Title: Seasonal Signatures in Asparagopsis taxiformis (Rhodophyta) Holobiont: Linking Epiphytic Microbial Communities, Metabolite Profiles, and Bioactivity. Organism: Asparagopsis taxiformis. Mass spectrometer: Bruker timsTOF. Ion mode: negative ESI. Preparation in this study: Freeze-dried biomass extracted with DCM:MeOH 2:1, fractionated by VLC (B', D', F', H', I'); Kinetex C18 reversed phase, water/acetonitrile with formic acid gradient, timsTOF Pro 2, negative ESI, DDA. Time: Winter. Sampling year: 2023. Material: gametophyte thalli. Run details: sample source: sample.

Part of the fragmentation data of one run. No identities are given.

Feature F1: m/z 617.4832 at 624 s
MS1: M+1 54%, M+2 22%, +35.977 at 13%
Mass: 126.9053 363.1861 531.3719 532.3774 601.4473 602.4616 617.4807
Abund: 15 100 52 40 76 25 39

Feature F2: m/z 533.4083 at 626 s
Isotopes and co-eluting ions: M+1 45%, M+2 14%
Mass: 126.9049 329.2910 387.2744 457.3571 473.3852 474.3878 475.3929
Abund: 3 2 3 3 100 38 6

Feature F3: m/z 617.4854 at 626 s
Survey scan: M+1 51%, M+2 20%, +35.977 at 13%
Mass: 126.9054 363.1839 364.1870 531.3729 532.3749 533.3735 601.4077 601.4500 602.4547 603.4415 603.6031 617.4788
Abund: 22 100 24 99 40 10 9 81 33 11 11 14

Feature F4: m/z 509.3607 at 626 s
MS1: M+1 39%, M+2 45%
Mass: 255.2364
Abund: 100

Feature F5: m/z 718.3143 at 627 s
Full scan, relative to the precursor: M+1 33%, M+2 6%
Mass: 126.9028 310.2731 312.2910 313.2936 681.4031
Abund: 10 10 100 10 10

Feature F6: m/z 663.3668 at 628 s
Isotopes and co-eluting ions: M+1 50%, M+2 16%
Mass: 363.1859 364.1897 407.2374 531.3732 532.3787 601.4518 602.4569 617.4816 618.4827 619.3726 619.4811 620.3799 663.3679
Abund: 71 15 10 52 17 40 13 100 44 32 14 26 10

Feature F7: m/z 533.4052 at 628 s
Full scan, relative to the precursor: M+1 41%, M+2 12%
Mass: 126.9053 219.0880 387.2770 473.3858 474.3893 475.3884
Abund: 5 4 3 100 42 9

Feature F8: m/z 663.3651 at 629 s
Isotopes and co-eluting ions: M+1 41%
Mass: 126.9043 363.1862 364.1869 531.3708 601.4512 602.4505 617.4792 618.4850 619.3759 619.4844 620.3800 621.3785 647.4160 663.3560
Abund: 21 53 23 37 64 36 100 40 57 17 25 17 11 14

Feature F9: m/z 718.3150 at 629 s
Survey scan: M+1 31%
Mass: 126.9056 312.2903 313.2997 427.1218
Abund: 49 100 15 18

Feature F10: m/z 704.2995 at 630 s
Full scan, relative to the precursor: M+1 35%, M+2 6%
Mass: 126.9065 313.2923 641.5739 642.5790 643.5754 644.5693 645.5800
Abund: 15 18 27 100 47 21 11

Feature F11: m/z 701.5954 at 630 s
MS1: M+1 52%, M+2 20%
Mass: 312.2926 313.2926 476.2713 496.2842 560.2715 641.5746 642.5765 643.5757 655.6241 699.4159
Abund: 17 6 6 3 3 100 33 13 3 4

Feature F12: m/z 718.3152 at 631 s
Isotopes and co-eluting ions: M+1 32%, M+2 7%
Mass: 126.9039 312.2914 313.2963 578.2736
Abund: 24 100 37 9

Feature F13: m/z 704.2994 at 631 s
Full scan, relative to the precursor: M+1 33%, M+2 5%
Mass: 126.9043 312.2906 641.5765 642.5783 643.5493 643.5757 644.5585 644.5839
Abund: 14 34 13 100 13 80 15 19

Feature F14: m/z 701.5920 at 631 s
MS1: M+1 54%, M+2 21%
Mass: 126.9050 198.0708 312.2902 313.2940 456.2679 476.2843 477.2774 496.2826 516.2886 639.6514 641.5750 642.5790 643.5764 699.4219
Abund: 5 4 40 21 12 6 6 5 7 4 100 45 16 10

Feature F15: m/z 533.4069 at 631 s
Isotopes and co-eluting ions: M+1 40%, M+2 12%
Mass: 473.3857 474.3873 475.3871
Abund: 100 33 7

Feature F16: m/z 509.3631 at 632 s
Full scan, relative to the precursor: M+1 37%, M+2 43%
Mass: 509.2649
Abund: 100

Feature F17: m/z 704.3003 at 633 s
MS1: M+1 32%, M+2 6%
Mass: 126.9044 312.2940 313.2974 314.2967 641.5737 642.5798 643.5447 643.5768 644.5792
Abund: 10 20 10 9 15 100 9 42 15

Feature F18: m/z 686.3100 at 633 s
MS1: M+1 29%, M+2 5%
Mass: 126.9042 312.2896 507.0228 534.3552 641.5751 642.5782
Abund: 16 46 17 19 100 50

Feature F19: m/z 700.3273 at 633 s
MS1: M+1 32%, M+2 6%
Mass: 126.9047 167.1064 253.2192 312.2947 313.2944 456.2733 457.2764 476.2732 478.2745 496.2815 516.2940 641.5746 642.5781
Abund: 8 5 7 50 11 8 6 10 5 7 7 100 33

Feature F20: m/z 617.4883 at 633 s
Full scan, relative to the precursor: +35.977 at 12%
Mass: 363.1870 364.1868 531.3728 532.3760 533.3773 601.4475 602.4528 603.4402 603.4580 603.5184 617.4816
Abund: 93 34 83 48 15 100 52 21 28 11 30

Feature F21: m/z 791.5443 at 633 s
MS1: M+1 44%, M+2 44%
Mass: 126.9066 255.2353 791.5433
Abund: 100 26 71

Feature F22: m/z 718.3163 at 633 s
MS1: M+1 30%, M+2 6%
Mass: 126.9061 261.0011 282.9794 312.2928 313.2947 522.6904 578.2703 680.6229
Abund: 17 7 5 100 29 5 7 7

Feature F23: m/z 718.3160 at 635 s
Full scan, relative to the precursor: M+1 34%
Mass: 126.9056 283.2860 302.9874 305.2504 312.2926 313.2952 500.8557
Abund: 11 6 5 4 100 27 4

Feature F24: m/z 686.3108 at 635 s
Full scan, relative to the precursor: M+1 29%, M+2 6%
Mass: 312.2848 313.2951 639.5884 641.5746 642.5809
Abund: 24 36 17 100 49

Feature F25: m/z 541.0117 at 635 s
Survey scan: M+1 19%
Mass: 110.0220 126.9057 541.0132
Abund: 4 73 100

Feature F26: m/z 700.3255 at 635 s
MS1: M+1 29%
Mass: 126.9051 216.9861 227.2030 312.2916 313.2939 456.2725 476.2780 477.2801 496.2880 540.2738 616.2855 641.5758 642.5755
Abund: 8 4 4 42 14 5 10 4 8 4 4 100 27

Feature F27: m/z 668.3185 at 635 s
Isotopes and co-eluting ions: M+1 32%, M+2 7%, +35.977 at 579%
Mass: 126.9058 532.3845 533.3547 620.4749
Abund: 100 33 82 54

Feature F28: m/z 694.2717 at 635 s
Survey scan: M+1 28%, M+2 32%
Mass: 287.2220
Abund: 100

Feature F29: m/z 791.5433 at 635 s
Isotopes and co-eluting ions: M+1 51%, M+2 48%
Mass: 126.9052 255.2355 256.2311 791.5465
Abund: 68 13 15 100

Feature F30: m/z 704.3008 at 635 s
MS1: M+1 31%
Mass: 126.9042 312.2959 641.5694 642.5778 643.5758 644.5719
Abund: 22 23 22 100 66 16

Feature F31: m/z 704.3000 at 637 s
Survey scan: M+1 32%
Mass: 126.9059 312.2928 641.5712 642.5325 642.5796 643.5768 644.5781
Abund: 14 34 29 10 100 54 24

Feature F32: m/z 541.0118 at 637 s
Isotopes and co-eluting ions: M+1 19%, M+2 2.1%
Mass: 126.9047 169.1595 389.2550 498.9984 541.0112
Abund: 77 2 4 4 100

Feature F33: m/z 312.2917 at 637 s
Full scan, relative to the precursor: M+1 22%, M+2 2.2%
Mass: 221.0632 312.2936
Abund: 75 100

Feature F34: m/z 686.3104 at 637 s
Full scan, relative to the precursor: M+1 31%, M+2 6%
Mass: 126.9052 127.0434 312.2881 517.2789 534.3531 641.5778 642.5714
Abund: 27 11 18 11 12 100 32

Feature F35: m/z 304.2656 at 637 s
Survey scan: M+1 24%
Mass: 219.0872 223.9664 289.1650 304.2651
Abund: 19 6 24 100

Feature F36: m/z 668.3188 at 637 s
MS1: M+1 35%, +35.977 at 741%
Mass: 150.9984 300.0524 482.9842 533.3564
Abund: 84 86 100 98

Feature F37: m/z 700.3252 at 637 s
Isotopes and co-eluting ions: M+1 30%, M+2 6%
Mass: 126.9059 227.2025 253.2178 305.0004 312.2913 313.2934 456.2672 484.2004 496.2758 540.2748 641.5726 641.6530 642.5466 642.5788
Abund: 5 7 7 4 58 15 8 5 7 5 100 4 5 20

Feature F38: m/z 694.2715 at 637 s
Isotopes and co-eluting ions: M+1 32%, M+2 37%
Mass: 126.9043
Abund: 100

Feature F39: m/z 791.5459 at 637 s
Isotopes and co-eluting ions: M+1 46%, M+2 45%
Mass: 126.9046 249.1834 255.2254 275.2466 791.5411
Abund: 50 10 22 15 100

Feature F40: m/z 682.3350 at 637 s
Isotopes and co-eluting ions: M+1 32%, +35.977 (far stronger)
Mass: 126.9048 175.0388 312.2897 313.1014 533.3527
Abund: 100 27 94 28 24

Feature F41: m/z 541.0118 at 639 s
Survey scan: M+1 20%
Mass: 126.9055 389.2577 390.2659 541.0123
Abund: 45 4 5 100

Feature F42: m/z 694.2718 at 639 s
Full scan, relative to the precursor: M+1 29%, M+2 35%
Mass: 126.9061 218.8320 281.2469
Abund: 100 39 38

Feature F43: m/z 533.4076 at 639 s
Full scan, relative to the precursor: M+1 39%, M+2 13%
Mass: 126.9068 219.0855 387.2778 473.3867 474.3893 475.3862
Abund: 2 2 2 100 31 4

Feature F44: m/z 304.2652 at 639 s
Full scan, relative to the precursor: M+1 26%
Mass: 219.0889 289.1628 304.2654
Abund: 33 17 100

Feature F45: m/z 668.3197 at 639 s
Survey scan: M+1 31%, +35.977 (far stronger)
Mass: 255.2333 282.2517 283.2614 604.4494 613.3336 620.4888
Abund: 58 56 56 58 56 100

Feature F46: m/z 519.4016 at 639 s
Mass: 161.1004 473.3855 474.3905 475.3766
Abund: 6 100 48 8

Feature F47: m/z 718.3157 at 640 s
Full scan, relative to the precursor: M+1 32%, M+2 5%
Mass: 126.9056 312.2917 313.2957 514.2739
Abund: 3 100 22 2

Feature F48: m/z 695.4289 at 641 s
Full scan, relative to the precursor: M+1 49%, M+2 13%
Mass: 365.1543 695.4291
Abund: 3 100

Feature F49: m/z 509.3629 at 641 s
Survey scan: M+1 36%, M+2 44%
Mass: 271.2295
Abund: 100

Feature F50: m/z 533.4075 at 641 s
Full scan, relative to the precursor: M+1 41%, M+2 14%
Mass: 219.0894 457.3548 473.3860 474.3885 475.3873
Abund: 3 2 100 35 8

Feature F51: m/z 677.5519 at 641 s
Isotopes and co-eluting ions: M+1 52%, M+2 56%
Mass: 126.9048
Abund: 100

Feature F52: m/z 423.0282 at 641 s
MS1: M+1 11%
Mass: 126.9056
Abund: 100

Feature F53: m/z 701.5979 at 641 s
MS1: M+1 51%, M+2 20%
Mass: 126.9067 254.2203 284.9972 312.2906 313.2970 496.2791 516.2894 641.5754 642.5763 643.5776
Abund: 4 4 5 40 4 7 5 100 51 15

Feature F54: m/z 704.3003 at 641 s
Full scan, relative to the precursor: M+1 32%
Mass: 126.9059 312.2919 641.5723 642.5767 643.5755 644.5797 645.5853
Abund: 12 77 22 100 58 24 10

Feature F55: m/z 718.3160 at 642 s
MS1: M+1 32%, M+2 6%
Mass: 282.9787 312.2922 313.2946 314.2985
Abund: 2 100 25 4

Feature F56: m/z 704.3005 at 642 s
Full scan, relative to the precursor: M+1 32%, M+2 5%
Mass: 153.0799 281.2500 312.2892 313.2847 641.5738 642.5777 643.5784 644.5388 644.5761 645.5875
Abund: 8 8 49 11 18 100 65 9 17 8

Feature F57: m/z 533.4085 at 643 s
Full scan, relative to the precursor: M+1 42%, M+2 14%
Mass: 473.3861 474.3881 475.3844
Abund: 100 34 6

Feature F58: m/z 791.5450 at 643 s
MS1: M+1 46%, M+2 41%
Mass: 126.9054 255.2339 791.5475
Abund: 31 27 100

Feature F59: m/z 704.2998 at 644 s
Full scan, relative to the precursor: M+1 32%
Mass: 312.2924 313.2914 315.2854 360.9899 441.4420 641.5681 642.5763 643.5746 644.5829 661.5627 702.5327
Abund: 72 12 14 10 10 36 100 39 12 11 9

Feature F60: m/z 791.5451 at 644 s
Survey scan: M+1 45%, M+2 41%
Mass: 112.9828 126.9060 255.2345 791.5455
Abund: 7 28 9 100
